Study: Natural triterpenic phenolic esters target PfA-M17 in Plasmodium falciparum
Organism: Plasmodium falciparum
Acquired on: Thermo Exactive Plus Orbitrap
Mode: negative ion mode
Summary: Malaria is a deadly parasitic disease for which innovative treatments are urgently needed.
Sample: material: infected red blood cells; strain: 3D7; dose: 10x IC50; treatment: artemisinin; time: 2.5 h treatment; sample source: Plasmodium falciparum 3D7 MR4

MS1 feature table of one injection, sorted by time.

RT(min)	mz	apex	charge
14.01	228.050	3.7e5	-
14.02	174.952	1.6e6	-
14.02	176.935	1.1e6	-
14.02	203.055	7.0e5	1
14.03	166.974	1.2e6	-
14.03	396.035	5.2e5	-
14.04	264.941	2.0e6	1
14.04	338.987	1.4e6	1
14.04	474.031	1.0e6	1
14.04	352.898	6.5e5	-
14.04	202.107	5.7e5	-
14.04	514.950	5.0e5	-
14.05	302.232	3.7e6	1
14.05	141.055	1.8e6	1
14.05	347.170	1.7e6	1
14.05	418.243	4.0e5	-
14.06	264.941	3.8e6	1
14.06	303.082	1.1e6	1
14.06	350.909	4.3e5	-
14.08	192.095	1.2e6	1
14.08	340.990	6.7e5	1
14.08	174.113	4.2e5	-
14.09	131.071	3.1e6	-
14.09	342.938	1.9e6	1
14.09	334.956	8.1e5	-
14.09	208.060	6.0e5	-
14.09	406.243	5.5e5	-
14.10	350.910	4.6e5	-
14.12	200.985	5.0e5	-
14.12	219.142	4.6e5	-
14.14	158.118	2.4e6	1
14.14	127.076	1.6e6	1
14.14	359.253	1.5e6	1
14.14	196.938	1.4e6	-
14.14	372.901	1.2e6	-
14.14	273.072	1.1e6	1
14.14	230.175	1.1e6	-
14.14	548.864	1.0e6	-
14.14	217.107	9.3e5	1
14.14	288.217	7.6e5	-
14.14	189.076	6.3e5	1
14.14	244.190	5.4e5	1
14.14	163.039	4.3e5	-
14.15	218.139	3.9e6	-
14.15	260.149	1.5e6	1
14.15	246.170	1.1e6	1
14.15	200.128	7.5e5	-
14.15	235.117	4.9e5	-
14.15	256.959	4.0e5	-
14.16	145.086	3.0e6	-
14.16	232.118	4.9e5	1
14.18	218.139	3.3e6	-
14.18	268.191	8.5e5	1
14.18	200.165	4.6e5	-
14.20	161.081	3.0e6	1
14.22	452.950	7.6e5	-
14.22	158.081	6.6e5	-
14.24	601.984	3.7e6	1
14.24	777.946	5.0e5	1
14.24	203.091	4.5e5	-
14.25	303.082	2.2e6	1
14.26	391.308	1.4e6	1
14.27	272.222	8.6e5	1
14.28	443.383	7.6e5	-
14.28	501.425	6.6e5	1
14.28	217.088	4.4e5	-
14.28	304.077	3.7e5	-
14.29	146.090	3.4e6	1
14.29	157.086	2.6e6	1
14.29	416.356	1.6e6	1
14.29	355.331	1.2e6	1
14.29	511.409	8.9e5	1
14.29	203.055	4.7e5	-
14.29	329.159	4.2e5	1
14.30	304.175	2.2e6	1
14.30	388.232	7.8e5	1
14.30	400.232	5.1e5	1
14.30	378.248	4.3e5	1
14.30	314.196	4.3e5	-
14.31	182.988	2.1e6	-
14.33	155.073	5.5e5	-
14.35	286.237	3.8e6	1
14.35	332.206	4.2e5	-
14.35	339.066	4.0e5	-
14.36	289.066	4.3e5	1
14.37	175.096	3.1e6	-
14.37	196.975	6.0e5	-
14.38	298.201	3.9e5	1
14.39	275.149	4.0e5	-
14.40	215.175	5.0e5	-
14.42	212.128	6.7e5	-
14.43	163.039	5.9e5	-
14.43	157.050	5.1e5	-
14.44	305.043	2.9e6	1
14.44	303.082	1.1e6	1
14.44	211.097	5.0e5	1
14.45	422.086	2.1e6	1
14.45	158.081	9.0e5	1
14.45	251.175	3.9e5	1
14.46	112.985	6.2e5	-
14.47	243.008	7.0e5	-
14.47	261.133	5.4e5	-
14.48	170.118	9.9e5	-
14.49	289.164	1.7e6	-
14.50	355.259	3.2e6	1
14.50	233.102	2.1e6	-
14.50	329.279	9.5e5	1
14.50	276.197	4.1e5	-
14.51	341.243	6.7e5	-
14.54	182.988	3.7e6	-
14.54	169.047	8.2e5	-
14.54	219.086	4.1e5	-
14.55	141.016	2.0e6	-
14.56	144.102	4.9e5	-
14.57	129.055	2.7e6	1
14.57	292.175	1.1e6	-
14.57	256.227	6.4e5	1
14.57	320.206	4.5e5	-
14.59	217.071	2.1e6	-
14.59	268.131	1.8e6	1
14.59	174.953	5.5e5	-
14.62	300.217	4.1e5	-
14.64	244.154	1.7e6	1
14.64	300.180	7.0e5	1
14.65	208.133	2.3e6	1
14.65	226.995	1.3e6	1
14.65	401.337	1.0e6	-
14.65	341.037	5.9e5	1
14.65	258.206	4.5e5	-
14.67	192.138	3.9e5	-
14.69	280.131	8.8e5	1
14.69	187.060	6.9e5	1
14.71	243.170	5.0e5	-
14.72	224.055	9.0e5	1
14.72	242.139	5.7e5	-
14.75	145.086	3.9e6	-
14.75	284.222	2.0e6	1
14.78	143.071	2.3e6	1
14.78	230.139	9.0e5	1
14.78	369.588	4.0e5	2
14.78	159.097	3.8e5	-
14.80	203.109	1.1e6	1
14.81	333.190	8.7e5	1
14.81	343.097	7.4e5	1
14.81	404.264	6.9e5	1
14.82	286.237	3.1e6	1
14.82	392.264	1.7e6	1
14.82	317.195	8.4e5	1
14.82	327.197	6.2e5	1
14.82	143.107	5.6e5	-
14.82	357.047	4.8e5	1
14.82	331.259	4.7e5	-
14.82	221.119	4.6e5	-
14.83	241.105	9.7e5	1
14.83	358.222	4.4e5	1
14.84	139.076	1.2e6	-
14.84	390.248	4.1e5	1
14.85	282.206	3.6e6	1
14.85	388.269	3.2e6	1
14.85	165.018	2.6e6	-
14.85	315.180	1.1e6	1
14.85	113.097	4.0e5	-
14.86	386.253	9.4e5	1
14.88	320.061	1.8e6	1
14.88	388.233	5.4e5	1
14.88	302.050	4.7e5	-
14.89	384.238	1.2e6	1
14.91	214.180	2.9e6	-
14.91	224.128	4.3e5	-
14.91	225.160	3.8e5	1
14.93	316.211	2.1e6	1
14.93	187.097	1.8e6	1
14.94	242.211	1.2e6	1
14.95	173.081	3.2e6	-
14.95	264.136	1.4e6	1
14.95	157.105	6.0e5	-
14.96	198.113	6.7e5	1
14.97	214.180	2.7e6	-
14.97	191.092	2.5e6	-
14.97	226.144	2.1e6	1
14.97	345.238	1.2e6	1
14.97	286.165	7.9e5	1
14.98	345.274	2.5e6	1
14.99	374.253	1.0e6	1
14.99	378.248	4.2e5	1
14.99	285.253	4.0e5	1
15.00	146.090	2.4e6	1
15.03	319.175	4.8e5	1
15.04	406.243	7.9e5	1
15.04	247.117	4.9e5	1
15.04	402.248	1.4e6	1
15.05	191.019	2.1e6	-
15.05	347.170	1.6e6	1
15.07	156.945	3.0e6	1
15.07	225.112	1.8e6	1
15.07	243.170	4.9e5	-
15.08	188.092	2.2e6	-
15.09	258.206	1.0e6	1
15.10	144.102	4.4e5	-
15.12	188.092	2.9e6	1
